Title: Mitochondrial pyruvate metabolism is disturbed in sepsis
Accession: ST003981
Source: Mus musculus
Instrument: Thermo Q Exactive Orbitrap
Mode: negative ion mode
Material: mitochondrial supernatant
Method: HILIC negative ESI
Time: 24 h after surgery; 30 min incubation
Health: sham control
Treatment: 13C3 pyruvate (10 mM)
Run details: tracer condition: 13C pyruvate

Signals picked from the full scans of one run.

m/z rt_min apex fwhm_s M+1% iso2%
119.035 5.51 2.1e6 16 - -
119.035 5.63 2.1e6 17 - -
113.024 5.73 1.9e6 36 - -
176.093 5.82 3.5e5 283 - -
155.002 5.93 5.4e6 34 - -
114.056 5.93 2.8e6 313 - -
194.905 5.93 8.5e5 59 - -
156.103 6.14 4.6e6 222 9 -
158.119 6.25 9.4e6 6 9 -
335.077 6.25 9.2e5 6 12 -
240.121 6.25 8.3e5 5 - -
334.079 6.25 5.3e5 6 - -
113.024 6.27 2.0e6 9 - -
202.987 6.27 8.7e5 185 - -
221.957 6.37 2.9e6 125 - -
220.960 6.37 1.6e6 116 7 -
370.921 6.37 4.8e5 88 - -
257.924 6.40 6.7e5 96 - -
448.899 6.42 5.1e5 97 - -
176.950 6.43 4.0e5 101 - -
113.024 6.45 1.7e6 9 - -
447.901 6.48 5.3e5 103 - -
369.923 6.48 4.2e5 82 - -
289.895 6.49 3.5e5 88 - -
113.024 6.50 1.6e6 8 - -
210.999 6.58 3.2e5 131 - -
222.955 6.60 6.0e5 109 - -
273.031 6.65 6.1e5 7 - -
179.073 6.66 9.1e5 8 - -
138.074 6.66 4.4e5 6 - -
156.085 6.67 2.0e6 7 - -
112.098 6.67 9.4e5 8 - -
274.029 6.67 8.8e5 8 - -
239.093 6.67 7.6e5 7 - -
139.080 6.67 5.2e5 8 - -
156.087 6.67 5.0e5 6 - -
155.002 6.68 7.1e6 41 - -
113.024 6.68 1.7e6 6 - -
113.024 6.77 1.7e6 5 - -
177.968 6.79 2.3e6 120 - -
174.954 6.79 1.1e6 114 - -
184.896 6.79 1.1e6 159 - -
211.919 6.79 5.5e5 159 - -
304.957 6.79 4.2e5 118 - -
190.108 6.79 3.1e5 197 - -
113.024 6.84 1.8e6 6 6 -
132.067 6.86 5.6e5 224 - -
155.002 6.90 8.0e6 11 - -
303.960 6.90 1.7e6 141 - -
113.024 6.92 1.8e6 5 - -
308.170 6.93 3.5e5 157 - -
141.018 7.06 3.4e5 5 - -
302.962 7.10 1.1e6 124 - -
98.061 7.10 5.5e5 197 - -
308.206 7.10 3.3e5 178 - -
410.936 7.11 3.4e5 162 - -
316.120 7.11 8.3e5 202 - -
280.175 7.16 6.2e5 209 - -
115.921 7.23 5.2e6 53 - -
322.185 7.29 1.7e6 219 - -
353.941 7.31 8.7e5 161 - -
368.152 7.31 5.8e5 139 - -
115.921 7.32 5.0e6 10 - -
140.986 7.32 7.2e5 191 - -
354.175 7.41 3.8e5 198 - -
115.921 7.43 6.1e6 8 - -
140.108 7.43 3.1e6 248 - -
183.898 7.43 5.0e5 103 - -
187.010 7.43 3.6e5 185 - -
384.965 7.47 3.4e5 139 - -
234.969 7.47 3.3e5 29 - -
262.165 7.49 1.2e6 191 - -
306.191 7.49 4.5e5 208 - -
209.947 7.50 3.1e5 146 - -
207.952 7.62 8.0e5 159 - -
115.921 7.75 7.0e6 16 - -
209.004 7.76 3.7e5 161 - -
385.962 7.81 4.1e5 139 - -
318.227 7.85 1.3e6 91 - -
345.274 7.88 3.8e5 68 - -
234.969 7.91 3.3e5 16 - -
115.921 7.97 7.7e6 13 - -
147.030 8.02 3.2e5 83 - -
218.958 8.11 3.2e5 80 - -
158.119 8.14 6.8e6 102 - -
301.129 8.17 3.9e5 128 - -
99.006 8.18 3.0e5 115 - -
141.014 8.22 3.1e5 40 - -
338.141 8.23 4.7e5 63 - -
113.024 8.25 2.2e6 107 - -
234.969 8.27 3.5e5 19 - -
134.047 8.28 4.2e5 8 - -
326.109 8.29 5.1e5 6 - -
334.079 8.30 4.7e5 83 - -
223.950 8.30 3.2e5 128 - -
300.126 8.31 3.8e6 145 10 -
173.104 8.31 3.5e5 50 - -
242.872 8.32 3.4e5 48 - -
154.947 8.34 3.2e5 57 - -
201.025 8.36 3.9e6 174 - -
172.134 8.36 9.2e5 35 - -
240.121 8.36 7.1e5 76 - -
237.871 8.36 5.6e5 59 - -
338.199 8.36 5.4e5 104 - -
236.991 8.37 5.6e5 109 - -
159.122 8.37 5.5e5 93 - -
234.872 8.37 5.0e5 58 - -
295.910 8.38 3.8e5 87 - -
202.145 8.40 3.5e5 31 - -
181.072 8.40 3.1e5 120 - -
305.022 8.41 8.7e5 78 - -
236.870 8.42 3.3e5 51 - -
238.869 8.43 5.8e5 51 - -
172.958 8.46 1.7e6 78 - -
178.973 8.46 9.8e5 71 - -
202.026 8.46 5.0e5 87 - -
239.871 8.46 3.2e5 53 - -
280.167 8.48 3.3e5 69 - -
234.969 8.50 3.4e5 14 - -
240.870 8.51 8.6e5 55 - -
283.027 8.55 8.7e5 71 - -
344.972 8.55 3.7e5 35 - -
238.975 8.55 3.2e5 165 - -
223.019 8.56 3.0e6 86 - -
156.991 8.56 9.5e5 88 - -
203.023 8.56 5.7e5 82 - -
134.895 8.58 4.1e5 25 - -
94.981 8.59 3.1e6 78 - -
118.927 8.59 1.1e6 85 - -
199.059 8.59 5.2e5 38 - -
183.027 8.60 5.2e5 49 - -
213.038 8.60 4.8e5 36 - -
234.969 8.60 3.7e5 8 - -
194.906 8.60 3.4e5 28 - -
91.921 8.60 3.2e5 154 - -
209.953 8.61 3.3e5 122 - -
398.981 8.62 1.4e6 106 - -
401.129 8.62 1.1e6 86 - -
240.968 8.62 7.5e5 171 - -
271.939 8.63 6.0e6 160 - -
299.005 8.63 1.5e6 86 - -
318.978 8.63 9.6e5 93 - -
400.976 8.63 5.9e5 95 - -
212.910 8.63 5.6e5 115 - -
267.045 8.63 5.0e5 46 - -
435.946 8.63 4.8e5 123 - -
320.950 8.63 4.6e5 36 - -
381.007 8.63 3.1e5 62 - -
208.950 8.64 6.6e6 155 - -
290.952 8.64 1.1e6 125 - -
301.980 8.64 4.7e5 32 - -
234.981 8.64 3.9e5 164 - -
288.898 8.64 3.8e5 32 - -
153.056 8.65 1.5e6 75 - -
139.038 8.65 5.1e5 49 - -
261.028 8.65 4.7e5 37 - -
192.955 8.65 4.2e5 68 - -
177.958 8.65 3.1e5 129 - -
399.978 8.66 1.6e6 91 - -
157.012 8.66 1.2e6 25 - -
291.988 8.66 4.6e5 81 - -
146.966 8.66 3.3e5 29 - -
345.970 8.66 3.2e5 34 - -
186.046 8.66 3.1e5 45 - -
237.971 8.67 9.1e5 174 - -
238.947 8.67 5.8e5 36 - -
393.962 8.67 5.3e5 161 - -
90.924 8.67 3.2e5 145 - -
287.993 8.67 3.1e5 47 - -
169.012 8.68 1.9e6 49 - -
213.908 8.68 1.1e6 142 - -
335.077 8.68 8.7e5 86 - -
262.970 8.68 8.6e5 37 - -
361.003 8.68 4.2e5 34 - -
362.001 8.68 3.1e5 38 - -
219.978 8.69 1.6e6 36 - -
143.991 8.69 1.3e6 49 - -
175.962 8.69 8.5e5 151 - -
221.955 8.69 7.9e5 115 - -
161.914 8.69 7.6e5 32 - -
481.982 8.69 4.2e5 84 - -
300.983 8.69 4.1e5 38 - -
171.986 8.69 3.9e5 24 - -
264.965 8.69 3.4e5 36 - -
116.931 8.69 3.0e5 4 - -
263.968 8.70 6.4e5 36 - -
412.932 8.70 4.6e5 156 - -
239.945 8.70 3.9e5 45 - -
217.002 8.71 9.8e6 113 7 -
185.043 8.71 4.4e6 50 - -
238.968 8.71 3.0e6 173 - -
236.976 8.71 2.4e6 158 20 -
191.947 8.71 1.3e6 21 - -
190.949 8.71 1.2e6 21 - -
237.950 8.71 1.0e6 45 - -
156.001 8.71 8.1e5 101 - -
233.994 8.71 6.3e5 46 - -
232.996 8.71 5.1e5 103 - -
191.984 8.71 4.5e5 126 - -
222.953 8.71 4.4e5 103 - -
